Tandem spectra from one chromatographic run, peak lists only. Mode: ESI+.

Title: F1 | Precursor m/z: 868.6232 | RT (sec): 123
{184.0793, 28}
{185.0913, 4}
{727.6045, 28}
{857.9940, 4}
{860.6554, 100}
//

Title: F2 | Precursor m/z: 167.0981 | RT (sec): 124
{54.0338, 4}
{67.0540, 4}
{81.0476, 100}
{94.0694, 12}
{122.0759, 22}
{139.1066, 5}
{150.0583, 7}
//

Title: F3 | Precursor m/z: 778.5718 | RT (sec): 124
{177.1105, 4}
{184.0791, 93}
{637.5458, 13}
{719.4876, 6}
{778.5743, 100}
//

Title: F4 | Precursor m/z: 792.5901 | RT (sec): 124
{184.0753, 56}
{650.5422, 3}
{651.5570, 100}
{778.5665, 18}
//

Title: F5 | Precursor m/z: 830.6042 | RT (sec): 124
{86.0987, 1}
{184.0811, 18}
{504.3634, 1}
{575.5319, 1}
{647.5204, 2}
{681.6168, 1}
{732.5936, 1}
{771.5123, 7}
{772.5939, 1}
{822.6296, 9}
{828.0398, 1}
{828.5616, 1}
{830.6057, 100}
//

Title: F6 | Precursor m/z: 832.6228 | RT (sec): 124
{184.0791, 41}
{830.6057, 2}
{832.6199, 100}
//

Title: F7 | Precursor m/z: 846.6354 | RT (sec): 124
{184.0773, 17}
{836.6557, 100}
//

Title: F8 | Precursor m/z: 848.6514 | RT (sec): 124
{184.0791, 59}
{185.0758, 2}
{186.0886, 2}
{705.6074, 2}
{707.6360, 5}
{787.5013, 4}
{789.5021, 4}
{830.6300, 2}
{846.6447, 10}
{848.6456, 100}
//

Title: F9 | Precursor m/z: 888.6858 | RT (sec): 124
{86.1014, 2}
{184.0773, 40}
{185.0777, 2}
{635.3724, 2}
{850.6733, 11}
{885.9339, 3}
{888.6801, 100}
//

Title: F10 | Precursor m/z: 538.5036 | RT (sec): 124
{57.0776, 9}
{58.0489, 9}
{62.0141, 9}
{71.0855, 9}
{85.0237, 9}
{108.9802, 9}
{120.1488, 9}
{147.0709, 19}
{184.0791, 9}
{212.2469, 9}
{219.8838, 9}
{223.0733, 9}
{241.0883, 9}
{255.1574, 9}
{258.0728, 9}
{281.0680, 19}
{282.0608, 9}
{283.0577, 38}
{295.7352, 9}
{311.2414, 9}
{327.9501, 9}
{328.9689, 9}
{338.0361, 9}
{341.0167, 9}
{343.0388, 9}
{417.0496, 19}
{505.1402, 19}
{538.5109, 100}
//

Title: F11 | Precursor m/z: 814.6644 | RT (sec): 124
{184.0791, 87}
{673.5431, 4}
{800.6492, 15}
{814.6680, 100}
//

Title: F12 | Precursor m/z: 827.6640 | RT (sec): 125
{86.0714, 4}
{184.0811, 48}
{185.0739, 4}
{186.1020, 4}
{190.2119, 4}
{262.0502, 4}
{422.8932, 4}
{480.0640, 4}
{481.3890, 4}
{516.4954, 3}
{516.6295, 3}
{526.3344, 4}
{599.2609, 3}
{644.4771, 4}
{679.5856, 28}
{727.4977, 4}
{747.5652, 4}
{761.4700, 7}
{767.4890, 4}
{768.5056, 7}
{769.4993, 4}
{786.5157, 4}
{797.5544, 4}
{802.5552, 4}
{805.7993, 4}
{808.6102, 4}
{809.4857, 4}
{820.6074, 100}
//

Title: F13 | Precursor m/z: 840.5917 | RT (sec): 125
{86.1001, 3}
{104.1050, 3}
{125.0032, 7}
{136.0079, 3}
{184.0791, 100}
{185.0892, 3}
{186.0924, 7}
{250.9566, 3}
{264.1063, 3}
{265.1305, 7}
{326.4070, 3}
{415.3609, 3}
{477.7297, 3}
{504.3603, 7}
{534.6791, 3}
{631.7219, 3}
{677.7733, 7}
{681.5397, 3}
{699.5541, 85}
{726.5390, 3}
{759.5980, 7}
{760.6093, 7}
{768.4783, 3}
{780.5912, 3}
{781.5181, 3}
{782.5989, 3}
{822.6296, 7}
{827.5991, 14}
//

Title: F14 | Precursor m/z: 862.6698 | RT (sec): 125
{184.0791, 30}
{862.6678, 100}
//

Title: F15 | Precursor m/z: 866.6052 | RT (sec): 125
{184.0791, 26}
{725.5809, 4}
{862.6637, 100}
//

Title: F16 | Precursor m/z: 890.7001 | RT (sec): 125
{184.0791, 47}
{185.0835, 2}
{725.5771, 5}
{786.6300, 2}
{866.6929, 13}
{890.7006, 100}
//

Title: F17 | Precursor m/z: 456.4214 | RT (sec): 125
{57.0204, 50}
{63.9874, 50}
{85.0329, 100}
{130.1654, 50}
{144.1122, 50}
{205.2524, 50}
{228.1313, 50}
{270.0714, 50}
{290.7277, 43}
{293.6946, 43}
{294.2681, 43}
{296.7154, 43}
{300.1799, 43}
{303.6866, 50}
{312.1426, 43}
{314.2617, 43}
{335.0641, 50}
{337.8378, 50}
{341.9834, 43}
{342.2928, 43}
{365.0377, 50}
{393.7198, 50}
{399.3140, 50}
{409.9460, 50}
{412.3682, 50}
{418.9036, 50}
{422.2988, 50}
{448.2536, 50}
//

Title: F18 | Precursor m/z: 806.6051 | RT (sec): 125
{184.0795, 48}
{806.6028, 100}
//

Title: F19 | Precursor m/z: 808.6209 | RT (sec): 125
{184.0795, 48}
{806.6028, 8}
{808.6197, 100}
//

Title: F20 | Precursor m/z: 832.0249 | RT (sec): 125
{184.0795, 27}
{808.6197, 100}
//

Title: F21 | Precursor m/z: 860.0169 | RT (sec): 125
{86.0976, 4}
{184.0795, 100}
{262.0575, 11}
{598.4091, 4}
{676.5676, 4}
{707.6485, 6}
{761.6188, 4}
{762.6120, 4}
{800.5712, 4}
{801.5497, 4}
{848.6471, 30}
//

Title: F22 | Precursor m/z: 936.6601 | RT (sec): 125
{90.9003, 11}
{163.9689, 11}
{184.0795, 11}
{216.1015, 6}
{216.8831, 6}
{238.1063, 6}
{305.8088, 6}
{371.3235, 11}
{379.9003, 6}
{424.7196, 6}
{447.1206, 6}
{449.2360, 6}
{457.0291, 6}
{570.9164, 6}
{575.4351, 6}
{578.7843, 6}
{583.4391, 6}
{589.2720, 6}
{593.4072, 6}
{595.7615, 6}
{600.8284, 6}
{617.6170, 6}
{618.9729, 6}
{622.5935, 6}
{859.6340, 11}
{860.6521, 100}
{892.6620, 11}
{918.6465, 11}
//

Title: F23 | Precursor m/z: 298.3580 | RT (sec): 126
{49.9777, 7}
{74.0981, 15}
{89.0633, 7}
{110.8649, 7}
{128.1371, 7}
{136.0672, 100}
{151.0829, 7}
{152.1420, 7}
{175.0241, 7}
{179.1309, 6}
{180.1537, 6}
{180.9071, 6}
{193.1327, 6}
{195.1496, 6}
{195.9554, 6}
{197.9000, 6}
{199.1792, 6}
{200.2417, 6}
{202.0196, 6}
{202.9915, 6}
{205.1336, 6}
{208.9718, 6}
{209.8890, 6}
{210.1925, 6}
{213.0280, 6}
{226.1382, 7}
{252.0113, 7}
{298.3614, 92}
//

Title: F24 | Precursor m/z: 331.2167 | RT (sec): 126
{58.9811, 11}
{64.9330, 22}
{74.0086, 11}
{74.9218, 11}
{76.0218, 11}
{81.0705, 11}
{83.0617, 11}
{87.0299, 11}
{93.0663, 11}
{97.0105, 33}
{98.9846, 100}
{105.0033, 11}
{111.0292, 11}
{113.0404, 22}
{117.1046, 11}
{120.0151, 11}
{135.1262, 11}
{137.0427, 33}
{191.1535, 22}
{208.0707, 22}
{210.1925, 70}
{251.1664, 22}
{265.9371, 22}
{268.1878, 56}
{285.2068, 22}
{286.1998, 22}
{298.3517, 45}
{314.1969, 22}
//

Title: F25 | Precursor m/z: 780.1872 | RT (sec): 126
{184.0795, 100}
//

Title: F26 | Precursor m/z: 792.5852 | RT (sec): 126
{184.0776, 36}
{651.5618, 43}
{780.5848, 100}
{792.5906, 25}
//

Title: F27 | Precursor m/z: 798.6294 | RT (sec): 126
{184.0795, 75}
{185.0838, 3}
{737.4910, 4}
{739.5076, 3}
{796.6195, 29}
{798.6358, 100}
//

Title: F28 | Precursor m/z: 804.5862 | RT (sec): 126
{184.0776, 40}
{621.5070, 2}
{663.5551, 2}
{745.5122, 4}
{798.6318, 5}
{804.5924, 100}
//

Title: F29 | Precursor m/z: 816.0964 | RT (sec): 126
{184.0795, 42}
{185.0876, 3}
{675.5518, 8}
{745.5045, 8}
{804.5884, 100}
//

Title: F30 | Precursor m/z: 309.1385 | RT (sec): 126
{73.8963, 67}
{87.1126, 33}
{100.0474, 67}
{104.0522, 33}
{117.0454, 33}
{127.8939, 33}
{128.0560, 100}
{138.1093, 33}
{149.8333, 33}
{153.9468, 33}
{169.0996, 33}
{174.0625, 67}
{182.0072, 33}
{203.2461, 29}
{203.9460, 29}
{204.1346, 33}
{207.8237, 29}
{208.1480, 29}
{211.0555, 29}
{212.0080, 29}
{212.8293, 29}
{220.9798, 29}
{226.2378, 29}
{226.8152, 29}
{228.1166, 29}
{229.8626, 29}
{242.1069, 33}
{261.8235, 33}
//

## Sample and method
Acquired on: ABI Sciex 6600 TripleTOF
This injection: run type: pooled QC; treatment: quality control; sample source: MCF-7 cell; chromatography: Reversed phase; ACQUITY UPLC BEH Amide (100 x 2.1mm,1.7um)
Data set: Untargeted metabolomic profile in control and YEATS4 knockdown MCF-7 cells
